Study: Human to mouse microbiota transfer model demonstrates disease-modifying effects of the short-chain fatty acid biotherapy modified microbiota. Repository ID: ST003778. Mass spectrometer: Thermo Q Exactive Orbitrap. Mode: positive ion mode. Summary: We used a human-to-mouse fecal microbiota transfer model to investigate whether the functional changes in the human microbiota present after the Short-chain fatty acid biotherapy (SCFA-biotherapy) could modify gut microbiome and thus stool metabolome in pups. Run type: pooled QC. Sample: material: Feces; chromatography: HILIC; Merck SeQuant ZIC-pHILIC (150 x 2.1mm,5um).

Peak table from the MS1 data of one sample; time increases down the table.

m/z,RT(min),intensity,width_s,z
368.021,14.40,1.7e5,15,-
456.353,14.40,1.6e5,31,-
233.114,14.42,1.4e6,12,-
86.060,14.42,1.2e6,12,-
343.154,14.42,5.7e5,13,-
615.176,14.42,4.8e5,10,-
702.497,14.42,3.7e5,19,-
213.178,14.42,2.6e5,13,-
144.139,14.42,2.2e5,13,-
212.177,14.42,2.1e5,25,-
295.114,14.42,1.8e5,5,-
430.231,14.43,9.6e5,15,-
276.156,14.43,5.5e5,10,-
659.138,14.43,4.9e5,12,-
117.955,14.43,3.0e5,22,-
246.145,14.43,2.8e5,14,-
172.061,14.43,2.8e5,13,-
245.060,14.43,2.7e5,18,-
229.181,14.43,2.0e5,9,-
155.082,14.43,1.9e5,40,-
132.056,14.45,1.2e6,11,-
114.055,14.45,1.1e6,15,-
132.058,14.45,8.7e5,12,-
233.060,14.45,7.8e5,16,-
132.046,14.45,7.4e5,9,-
364.117,14.45,3.5e5,16,-
132.028,14.45,2.5e5,12,-
212.123,14.45,2.3e5,5,-
93.045,14.45,2.0e5,19,-
452.358,14.45,1.8e5,30,-
190.072,14.46,1.4e6,15,-
156.099,14.46,1.2e6,5,-
156.051,14.46,7.5e5,3,-
212.054,14.46,4.2e5,9,-
219.048,14.46,3.4e5,17,-
92.043,14.46,1.7e5,28,-
156.127,14.48,4.2e5,8,-
249.632,14.48,3.9e5,14,-
198.011,14.48,3.8e5,23,-
719.064,14.48,2.8e5,18,-
474.220,14.48,2.3e5,12,-
433.205,14.48,1.9e5,9,-
711.071,14.50,8.7e5,16,-
132.050,14.50,7.3e5,13,-
221.989,14.50,2.6e5,14,-
600.406,14.50,2.0e5,39,-
343.307,14.51,4.0e5,23,-
716.025,14.51,3.7e5,19,-
367.165,14.51,3.0e5,8,-
132.984,14.51,2.8e5,15,-
143.004,14.51,2.6e5,30,-
212.062,14.51,2.4e5,15,-
724.977,14.51,2.3e5,10,-
132.085,14.53,7.5e5,13,-
158.981,14.53,3.7e5,19,-
95.061,14.53,3.6e5,13,-
234.055,14.53,2.5e5,6,-
156.090,14.54,1.3e6,16,-
156.102,14.54,9.8e5,8,-
164.030,14.54,8.3e5,16,-
715.065,14.54,7.2e5,16,-
717.062,14.54,3.6e5,16,-
152.984,14.54,2.8e5,14,-
175.914,14.54,2.3e5,24,-
177.044,14.54,2.3e5,7,-
136.022,14.54,2.0e5,20,-
182.025,14.54,1.6e5,18,-
156.060,14.56,6.8e5,12,-
217.130,14.56,5.5e5,14,-
720.019,14.56,4.1e5,21,-
111.056,14.56,2.9e5,15,-
177.128,14.56,2.4e5,21,-
241.155,14.56,2.1e5,16,-
120.081,14.56,1.9e5,9,-
209.988,14.56,1.9e5,21,-
718.023,14.57,5.3e5,15,-
115.958,14.57,5.3e5,25,-
156.130,14.57,4.4e5,16,-
709.073,14.57,4.2e5,18,-
230.066,14.57,3.9e5,14,-
722.017,14.57,3.1e5,14,-
212.056,14.57,2.8e5,4,-
111.069,14.57,2.0e5,12,-
722.979,14.57,1.9e5,14,-
85.064,14.57,1.5e5,59,-
264.091,14.59,9.4e5,16,-
713.067,14.59,8.5e5,14,-
245.077,14.59,5.3e5,17,-
200.041,14.59,3.7e5,19,-
142.048,14.59,3.5e5,15,-
173.917,14.59,3.4e5,26,-
248.077,14.59,2.9e5,14,-
170.958,14.59,2.7e5,22,-
352.253,14.59,2.1e5,17,-
123.045,14.59,2.0e5,7,-
144.139,14.59,1.7e5,13,-
102.034,14.59,1.6e5,16,-
307.134,14.60,2.0e5,14,-
183.996,14.60,1.8e5,16,-
203.053,14.62,1.1e6,21,-
198.098,14.62,7.1e5,15,-
141.007,14.62,5.1e5,32,-
157.170,14.62,4.0e5,81,-
168.961,14.62,3.2e5,29,-
182.000,14.62,2.3e5,11,-
256.082,14.62,1.4e5,5,-
184.031,14.63,2.6e5,20,-
714.028,14.63,1.7e5,5,-
94.045,14.63,1.6e5,11,-
210.149,14.63,1.6e5,11,-
156.091,14.65,1.2e6,6,-
156.984,14.65,9.3e5,26,-
156.102,14.65,6.3e5,5,-
225.123,14.65,5.7e5,17,-
114.067,14.65,4.9e5,14,-
182.033,14.65,3.9e5,33,-
286.152,14.65,3.6e5,17,-
87.079,14.65,2.5e5,17,-
137.046,14.65,2.0e5,13,-
727.934,14.65,1.7e5,7,-
316.151,14.66,1.1e6,14,-
132.118,14.66,5.1e5,12,-
148.040,14.66,1.8e5,9,-
304.162,14.68,1.5e6,17,-
228.109,14.68,1.8e5,7,-
196.866,14.68,1.6e5,7,-
256.138,14.68,1.5e5,10,-
155.082,14.70,2.3e5,15,-
222.137,14.70,2.1e5,7,-
355.223,14.70,1.7e5,4,-
399.145,14.71,2.5e5,13,-
156.025,14.71,2.4e5,12,-
329.924,14.71,1.5e5,7,-
140.904,14.71,1.5e5,9,-
212.129,14.73,2.9e5,11,-
233.063,14.73,2.8e5,12,-
317.154,14.73,1.7e5,9,-
138.056,14.73,1.5e5,8,-
385.118,14.74,4.0e5,15,-
208.061,14.74,1.7e5,13,-
221.118,14.74,1.7e5,13,-
90.092,14.76,2.4e5,10,-
323.145,14.79,6.5e5,11,-
271.966,14.79,4.2e5,12,-
284.128,14.79,2.6e5,5,-
249.971,14.79,2.2e5,9,-
188.129,14.79,1.8e5,11,-
361.184,14.80,1.1e6,11,1
413.289,14.80,3.5e5,16,-
212.112,14.80,3.3e5,13,-
405.199,14.80,3.1e5,11,-
204.087,14.80,2.8e5,29,-
160.097,14.80,2.2e5,20,-
186.077,14.80,2.1e5,6,-
253.122,14.82,8.7e5,10,-
271.092,14.82,6.7e5,27,-
269.150,14.82,5.1e5,10,-
258.109,14.82,4.3e5,10,-
268.102,14.82,3.4e5,16,-
246.182,14.83,7.2e5,18,-
189.124,14.83,3.7e5,18,-
161.097,14.83,3.1e5,23,-
226.192,14.83,2.8e5,8,-
227.140,14.83,2.6e5,6,-
228.100,14.83,2.5e5,14,-
257.150,14.83,2.2e5,17,-
290.208,14.83,1.8e5,8,-
333.149,14.83,1.8e5,6,-
148.037,14.85,8.4e5,8,-
217.062,14.85,6.8e5,13,-
131.034,14.85,5.2e5,13,-
148.012,14.85,4.9e5,8,-
377.026,14.85,3.7e5,10,-
113.000,14.85,3.3e5,9,-
215.095,14.85,3.3e5,24,-
574.056,14.85,2.7e5,7,-
358.209,14.85,2.3e5,6,-
256.082,14.85,1.6e5,8,-
227.035,14.86,1.0e6,14,-
214.007,14.86,8.7e5,18,-
285.120,14.86,7.8e5,8,-
192.126,14.86,6.4e5,11,-
383.042,14.86,6.3e5,11,-
120.045,14.86,4.7e5,10,-
158.166,14.86,4.5e5,14,-
212.068,14.86,4.0e5,12,-
249.984,14.86,3.6e5,14,-
814.688,14.86,3.1e5,11,-
386.114,14.86,2.9e5,8,-
530.090,14.86,2.9e5,7,-
288.077,14.86,2.4e5,7,-
149.058,14.88,1.2e6,12,-
211.057,14.88,5.7e5,13,-
233.038,14.88,5.4e5,9,-
143.100,14.88,3.8e5,6,-
617.181,14.88,3.1e5,13,-
375.240,14.88,2.5e5,13,-
267.098,14.90,1.5e6,12,-
198.090,14.90,7.3e5,28,-
355.043,14.90,4.9e5,7,-
207.999,14.90,2.5e5,10,-
383.218,14.90,2.3e5,14,-
702.496,14.90,2.1e5,9,-
361.061,14.91,1.0e6,10,-
186.017,14.91,5.5e5,9,-
359.149,14.91,5.1e5,9,-
552.074,14.91,4.4e5,9,-
321.134,14.91,4.0e5,13,-
415.231,14.91,3.5e5,15,-
228.196,14.91,3.4e5,18,-
122.007,14.91,2.9e5,13,-
306.130,14.93,1.4e6,16,-
339.080,14.93,8.0e5,10,-
223.097,14.93,4.9e5,35,-
148.016,14.93,4.7e5,10,-
249.016,14.93,2.1e5,9,-
246.171,14.94,6.6e5,9,-
266.148,14.94,6.2e5,23,-
226.156,14.94,4.9e5,11,-
340.238,14.94,4.6e5,6,-
303.069,14.96,1.4e6,13,-
453.846,14.96,9.1e5,23,-
349.265,14.96,8.9e5,11,-
331.255,14.99,1.3e6,37,-
341.765,15.00,1.3e6,160,-
170.062,15.02,1.2e6,14,-
244.201,15.02,6.5e5,14,-
239.128,15.02,6.1e5,313,-
296.197,15.02,5.1e5,28,-
92.042,15.02,2.9e5,13,-
131.048,15.03,1.3e6,15,-
293.147,15.03,6.8e5,14,-
331.756,15.03,5.7e5,29,-
453.311,15.03,5.1e5,14,-
136.590,15.05,1.1e6,25,-
227.678,15.05,8.1e5,101,-
681.518,15.05,7.1e5,40,-
210.073,15.05,7.1e5,12,-
163.076,15.05,5.9e5,33,-
276.559,15.05,4.0e5,4,-
455.254,15.06,1.1e6,21,-
184.100,15.06,6.6e5,5,-
156.150,15.06,6.4e5,26,-
249.185,15.06,5.5e5,256,-
147.033,15.08,1.5e6,5,-
152.032,15.08,1.4e6,17,-
130.091,15.08,8.2e5,16,-
226.050,15.08,8.1e5,14,-
129.139,15.08,7.9e5,21,-
85.048,15.08,5.4e5,19,-
359.092,15.08,5.0e5,6,-
89.071,15.08,4.3e5,6,-
217.108,15.08,4.1e5,22,-
246.171,15.08,3.8e5,6,-
112.051,15.10,1.5e6,14,-
360.061,15.10,7.8e5,10,-
391.285,15.10,6.4e5,56,-
296.116,15.10,5.2e5,21,-
85.052,15.10,5.1e5,16,-
349.767,15.11,4.3e5,11,-
272.172,15.13,1.5e6,26,-
431.073,15.13,1.1e6,13,-
147.113,15.13,7.6e5,25,-
265.052,15.13,6.4e5,13,-
475.327,15.14,1.3e6,5,-
380.147,15.14,1.1e6,12,-
409.155,15.14,9.1e5,16,-
511.097,15.14,8.6e5,18,-
599.403,15.14,6.7e5,211,-
203.053,15.14,5.6e5,7,-
427.233,15.14,5.2e5,10,-
192.127,15.14,5.1e5,13,-
209.039,15.14,4.4e5,10,-
144.928,15.14,4.3e5,13,-
300.205,15.16,5.3e5,47,-
235.081,15.16,4.8e5,19,-
147.125,15.17,7.3e5,7,-
137.984,15.17,4.9e5,32,-
112.087,15.17,4.8e5,8,-
184.011,15.19,8.5e5,12,-
352.125,15.19,6.4e5,11,-
256.083,15.19,3.2e5,7,-
102.092,15.20,4.1e5,70,-
395.162,15.22,7.1e5,13,-
86.096,15.22,6.3e5,11,-
789.618,15.22,3.4e5,8,-
195.004,15.24,9.6e5,14,-
171.101,15.24,7.4e5,22,-
147.028,15.24,3.9e5,5,-
367.140,15.25,1.2e6,20,-
178.009,15.25,1.0e6,9,-
429.184,15.25,7.8e5,12,-
228.038,15.25,7.4e5,36,-
199.991,15.25,4.6e5,9,-
276.120,15.27,4.0e5,8,-
114.092,15.27,3.0e5,7,-
608.091,15.28,1.1e6,15,-
456.202,15.30,9.4e5,15,-
124.040,15.30,8.5e5,24,-
202.108,15.30,7.1e5,15,-
88.039,15.30,4.9e5,8,-
133.067,15.30,3.5e5,4,-
97.029,15.30,3.2e5,8,-
116.034,15.31,1.0e6,15,-
104.058,15.31,9.3e5,5,-
128.071,15.31,7.4e5,22,-
322.067,15.31,4.0e5,10,-
250.119,15.31,3.8e5,12,-
104.083,15.33,1.4e6,7,-
358.030,15.33,3.9e5,17,-
268.031,15.33,3.6e5,22,-
100.112,15.33,3.3e5,10,-
104.077,15.34,1.5e6,14,-
418.205,15.34,8.1e5,15,-
391.157,15.34,7.1e5,16,-
252.049,15.34,2.8e5,27,-
171.017,15.36,1.0e6,14,-
321.134,15.36,7.6e5,9,-
184.115,15.36,4.8e5,12,-
184.140,15.38,1.3e6,18,-
105.068,15.38,1.1e6,13,-
285.242,15.38,8.5e5,45,-
338.110,15.38,4.6e5,6,-
476.298,15.38,3.4e5,9,-
213.179,15.38,2.9e5,8,-
212.035,15.39,3.7e5,7,-
206.166,15.39,3.5e5,12,-
166.064,15.39,2.2e5,17,-
177.025,15.41,1.1e6,13,-
104.085,15.41,9.3e5,13,-
325.044,15.41,6.1e5,15,-
195.123,15.41,5.8e5,38,-
333.169,15.41,4.9e5,26,-
104.107,15.41,3.9e5,48,-
170.118,15.41,2.7e5,7,-
104.042,15.42,7.2e5,13,-
360.092,15.42,5.1e5,11,-
813.685,15.42,4.8e5,29,-
457.170,15.42,4.2e5,10,-
122.077,15.42,3.5e5,8,-
196.058,15.42,3.0e5,7,-
276.120,15.42,2.9e5,14,-
316.162,15.44,8.9e5,36,-
265.080,15.44,4.5e5,19,-
330.239,15.44,3.9e5,10,-
349.767,15.44,3.7e5,6,-
199.007,15.44,3.2e5,6,-
130.087,15.44,2.8e5,8,-
104.083,15.45,1.5e6,8,-
214.084,15.45,7.7e5,20,-
86.096,15.45,5.2e5,4,-
250.119,15.45,3.3e5,8,-
285.035,15.47,1.0e6,11,-
104.057,15.47,8.5e5,10,-
222.113,15.47,2.9e5,7,-
184.038,15.48,1.1e6,27,-
203.114,15.48,5.4e5,14,-
330.074,15.48,3.4e5,18,-
284.034,15.48,3.0e5,9,-
425.045,15.50,1.3e6,23,-
123.085,15.50,1.1e6,20,-
184.110,15.50,6.2e5,14,-
464.768,15.50,5.0e5,15,-
216.064,15.50,4.7e5,11,-
100.076,15.50,3.9e5,74,-
464.517,15.50,3.6e5,13,-
160.098,15.50,2.5e5,13,-
248.161,15.52,3.1e5,8,-
132.077,15.52,3.0e5,6,-
185.116,15.53,8.5e5,45,-
356.280,15.53,3.4e5,15,-
157.171,15.53,2.2e5,6,-
96.957,15.55,5.5e5,24,-
260.054,15.55,5.4e5,9,-
395.216,15.55,3.2e5,6,-
279.159,15.55,2.1e5,11,-
237.180,15.56,5.2e5,29,-
137.046,15.56,3.9e5,17,-
100.112,15.56,3.0e5,11,-
92.043,15.56,2.3e5,24,-
388.254,15.58,3.9e5,23,-
168.947,15.58,3.9e5,30,-
161.097,15.58,3.4e5,7,-
162.930,15.59,8.8e5,55,-
147.169,15.59,6.3e5,67,-
461.199,15.59,5.3e5,9,-
222.113,15.59,3.7e5,83,-
309.130,15.59,3.6e5,16,-
177.128,15.59,2.4e5,6,-
90.055,15.59,2.3e5,8,-
114.092,15.61,2.8e5,45,-
186.945,15.63,5.2e5,57,-
371.037,15.63,3.0e5,8,-
132.066,15.63,2.9e5,32,-
297.070,15.64,6.7e5,12,-
275.088,15.64,6.5e5,9,-
297.044,15.64,5.1e5,8,-
184.012,15.64,4.9e5,8,-
343.307,15.64,3.6e5,13,-
224.177,15.64,2.9e5,10,-
